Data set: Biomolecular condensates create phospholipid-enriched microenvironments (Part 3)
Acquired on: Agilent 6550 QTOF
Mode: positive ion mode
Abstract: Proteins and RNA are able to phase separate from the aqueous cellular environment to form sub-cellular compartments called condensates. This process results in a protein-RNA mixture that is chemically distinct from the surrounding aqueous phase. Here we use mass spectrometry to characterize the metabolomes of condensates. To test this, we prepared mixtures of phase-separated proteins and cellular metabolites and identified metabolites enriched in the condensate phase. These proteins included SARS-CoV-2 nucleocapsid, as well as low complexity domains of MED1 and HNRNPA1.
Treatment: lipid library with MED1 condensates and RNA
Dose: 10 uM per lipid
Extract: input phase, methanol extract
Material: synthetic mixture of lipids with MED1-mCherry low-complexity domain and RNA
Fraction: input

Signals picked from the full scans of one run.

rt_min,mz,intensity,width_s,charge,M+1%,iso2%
8.95,185.122,5.7e3,12,-,-,-
8.95,306.205,5.3e3,38,-,-,-
8.95,514.534,4.9e3,8,-,-,-
8.95,297.206,4.7e3,10,-,-,-
8.95,304.299,4.4e3,10,-,-,-
8.95,228.160,4.4e3,17,-,-,-
8.95,152.107,4.3e3,7,-,-,-
8.95,401.338,4.1e3,7,-,-,-
8.96,301.213,1.4e4,77,-,-,-
8.96,120.065,1.4e4,10,-,-,-
8.96,460.220,8.7e3,10,-,-,-
8.96,337.235,5.6e3,28,-,-,-
8.96,278.258,5.3e3,28,-,-,-
8.96,251.131,4.9e3,26,-,-,-
8.96,384.340,4.4e3,5,-,-,-
8.96,125.071,4.3e3,7,-,-,-
8.96,441.402,4.3e3,26,-,-,-
8.96,833.655,4.3e3,16,-,-,-
8.96,240.162,4.2e3,12,-,-,-
8.98,216.124,3.6e4,10,-,-,-
8.98,286.240,6.6e3,12,-,-,-
8.98,244.194,6.0e3,28,-,-,-
8.98,281.175,5.6e3,29,-,-,-
8.98,618.088,5.5e3,6,-,-,-
8.98,474.961,5.4e3,5,-,-,-
8.98,137.096,4.8e3,15,-,-,-
8.98,166.122,4.2e3,12,-,-,-
8.98,247.205,4.1e3,17,-,-,-
8.98,285.135,4.1e3,11,-,-,-
8.98,268.159,3.9e3,13,-,-,-
9.00,522.597,2.5e4,14,1,39,-
9.00,709.016,2.4e4,9,1,28,92
9.00,740.464,2.2e4,17,1,38,-
9.00,647.102,8.9e3,11,-,-,-
9.00,229.180,8.5e3,61,-,-,-
9.00,349.306,7.7e3,27,-,-,-
9.00,732.995,7.5e3,7,-,-,-
9.00,239.127,7.3e3,11,-,-,-
9.00,734.995,7.2e3,6,-,-,-
9.00,550.629,7.2e3,20,-,-,-
9.00,72.044,6.9e3,26,-,-,-
9.00,314.264,6.4e3,32,-,-,-
9.00,245.181,6.0e3,21,-,-,-
9.00,649.100,6.0e3,6,-,-,-
9.00,439.388,5.3e3,8,-,-,-
9.00,390.988,5.3e3,6,-,-,-
9.00,336.327,5.3e3,14,-,-,-
9.00,358.289,5.1e3,10,-,-,-
9.00,353.304,5.1e3,27,-,-,-
9.00,449.337,5.0e3,27,-,-,-
9.00,775.593,5.0e3,26,-,-,-
9.00,228.202,4.9e3,21,-,-,-
9.00,247.130,4.0e3,14,-,-,-
9.00,256.233,3.6e3,12,-,-,-
9.00,222.186,3.6e3,8,-,-,-
9.01,220.093,4.6e4,21,-,-,-
9.01,713.012,2.2e4,9,1,33,51
9.01,235.170,1.7e4,97,-,-,-
9.01,315.228,1.3e4,43,-,-,-
9.01,239.163,1.2e4,12,-,-,-
9.01,376.994,1.2e4,11,-,-,-
9.01,259.198,1.0e4,19,-,-,-
9.01,287.196,9.6e3,62,-,-,-
9.01,335.148,9.6e3,49,-,-,-
9.01,341.199,9.4e3,59,-,-,-
9.01,730.998,7.5e3,8,-,-,-
9.01,378.991,7.0e3,9,-,-,-
9.01,379.250,6.1e3,21,-,-,-
9.01,185.121,5.9e3,23,-,-,-
9.01,253.215,5.9e3,22,-,-,-
9.01,342.294,5.4e3,23,-,-,-
9.01,1065.017,5.3e3,4,-,-,-
9.01,380.989,5.1e3,6,-,-,-
9.01,374.366,5.0e3,8,-,-,-
9.01,254.146,4.3e3,20,-,-,-
9.03,271.197,1.2e4,73,-,-,-
9.03,399.250,1.1e4,50,-,-,-
9.03,194.116,1.1e4,15,-,-,-
9.03,253.144,1.1e4,71,-,-,-
9.03,395.255,8.6e3,60,-,-,-
9.03,316.177,7.3e3,13,-,-,-
9.03,429.331,6.7e3,41,-,-,-
9.03,470.187,5.9e3,7,-,-,-
9.03,265.214,5.8e3,40,-,-,-
9.03,1067.016,5.6e3,4,-,-,-
9.03,374.362,5.5e3,10,-,-,-
9.03,274.200,5.0e3,25,-,-,-
9.03,242.218,4.9e3,6,-,-,-
9.03,270.249,4.7e3,22,-,-,-
9.03,169.123,4.2e3,16,-,-,-
9.05,118.050,3.3e4,30,-,-,-
9.05,494.566,3.1e4,13,1,37,-
9.05,119.039,1.4e4,20,-,-,-
9.05,364.099,1.2e4,8,-,-,-
9.05,358.224,5.5e3,18,-,-,-
9.05,298.205,4.8e3,28,-,-,-
9.05,199.098,4.8e3,27,-,-,-
9.06,302.197,3.4e4,182,-,-,-
9.06,197.154,1.9e4,97,-,-,-
9.06,313.245,1.7e4,91,-,-,-
9.06,235.058,1.7e4,16,-,-,-
9.06,402.235,1.5e4,11,1,32,-
9.06,178.108,1.4e4,11,-,-,-
9.06,253.044,9.7e3,7,-,-,-
9.06,212.171,8.0e3,47,-,-,-
9.06,392.983,5.2e3,6,-,-,-
9.06,372.345,5.1e3,7,-,-,-
9.06,453.405,4.4e3,6,-,-,-
9.08,252.145,2.0e4,10,-,-,-
9.08,327.261,1.6e4,83,-,-,-
9.08,357.275,1.6e4,77,-,-,-
9.08,185.154,1.2e4,78,-,-,-
9.08,329.269,8.0e3,17,-,-,-
9.08,385.339,7.9e3,37,-,-,-
9.08,288.213,5.5e3,23,-,-,-
9.08,179.110,4.9e3,13,-,-,-
9.08,706.452,4.1e3,10,-,-,-
9.10,466.535,2.2e4,13,1,35,-
9.10,707.017,1.3e4,9,1,47,-
9.10,387.284,9.3e3,49,-,-,-
9.10,188.075,6.7e3,16,-,-,-
9.10,350.244,6.4e3,45,-,-,-
9.10,306.080,6.1e3,6,-,-,-
9.10,276.268,5.3e3,15,-,-,-
9.10,401.337,4.9e3,13,-,-,-
9.10,213.115,4.8e3,26,-,-,-
9.10,154.123,4.0e3,13,-,-,-
9.10,497.430,3.9e3,16,-,-,-
9.11,703.022,2.1e4,11,1,45,96
9.11,141.091,6.8e3,46,-,-,-
9.11,231.177,5.0e3,8,-,-,-
9.11,363.361,4.5e3,28,-,-,-
9.13,220.170,2.0e4,114,-,-,-
9.13,383.328,1.4e4,34,-,-,-
9.13,346.333,1.2e4,11,1,38,-
9.13,587.551,7.4e3,15,-,-,-
9.13,258.242,6.7e3,11,-,-,-
9.13,356.311,6.0e3,31,-,-,-
9.13,328.280,5.4e3,6,-,-,-
9.13,250.222,4.5e3,27,-,-,-
9.13,327.078,4.2e3,18,-,-,-
9.13,214.185,4.0e3,13,-,-,-
9.15,252.169,1.6e4,12,-,-,-
9.15,239.158,1.4e4,14,1,27,-
9.15,575.549,8.5e3,16,-,-,-
9.15,343.295,7.9e3,9,-,-,-
9.15,139.090,5.1e3,20,-,-,-
9.15,427.313,4.8e3,16,-,-,-
9.15,1053.028,4.4e3,6,-,-,-
9.15,400.335,4.0e3,15,-,-,-
9.15,309.279,3.7e3,5,-,-,-
9.16,353.012,3.5e4,12,-,-,-
9.16,238.154,3.1e4,13,-,-,-
9.16,701.022,2.0e4,10,1,41,-
9.16,399.107,1.4e4,33,-,-,-
9.16,438.503,1.4e4,13,-,-,-
9.16,715.490,9.7e3,38,-,-,-
9.16,249.073,7.4e3,14,-,-,-
9.16,1051.030,5.8e3,5,-,-,-
9.16,261.169,5.6e3,12,-,-,-
9.16,643.105,5.5e3,12,-,-,-
9.16,372.314,5.1e3,8,-,-,-
9.16,373.306,4.5e3,20,-,-,-
9.16,411.386,4.1e3,7,-,-,-
9.16,659.196,4.0e3,9,-,-,-
9.18,641.108,1.2e4,16,-,-,-
9.18,561.534,1.1e4,14,1,35,-
9.18,397.343,9.7e3,51,-,-,-
9.18,524.022,9.5e3,7,2,50,-
9.18,264.196,9.0e3,22,-,-,-
9.18,253.179,7.9e3,45,-,-,-
9.18,1045.038,7.8e3,7,-,-,-
9.18,425.374,6.6e3,44,-,-,-
9.18,218.139,6.0e3,21,-,-,-
9.18,525.021,5.9e3,6,-,-,-
9.20,220.145,3.2e4,14,-,-,-
9.20,559.520,3.0e4,13,1,46,-
9.20,371.000,2.2e4,15,-,-,-
9.20,573.535,1.5e4,14,1,46,-
9.20,721.007,1.1e4,14,1,36,-
9.20,1047.034,1.0e4,10,1,50,56
9.20,301.237,8.3e3,14,-,-,-
9.20,357.310,7.5e3,13,-,-,-
9.20,523.023,7.4e3,6,-,-,-
9.20,180.101,6.0e3,8,-,-,-
9.20,275.124,5.9e3,15,-,-,-
9.20,794.995,5.9e3,10,-,-,-
9.20,483.414,5.1e3,37,-,-,-
9.20,264.159,4.9e3,15,-,-,-
9.20,183.138,4.7e3,27,-,-,-
9.20,453.401,4.4e3,12,-,-,-
9.21,399.322,1.3e4,65,-,-,-
9.21,796.991,5.7e3,8,-,-,-
9.21,248.237,5.1e3,19,-,-,-
9.21,386.315,4.9e3,14,-,-,-
9.21,152.108,4.9e3,15,-,-,-
9.21,571.518,4.8e3,7,-,-,-
9.21,538.590,4.3e3,7,-,-,-
9.21,482.408,3.9e3,7,-,-,-
9.23,138.091,3.4e4,74,-,-,-
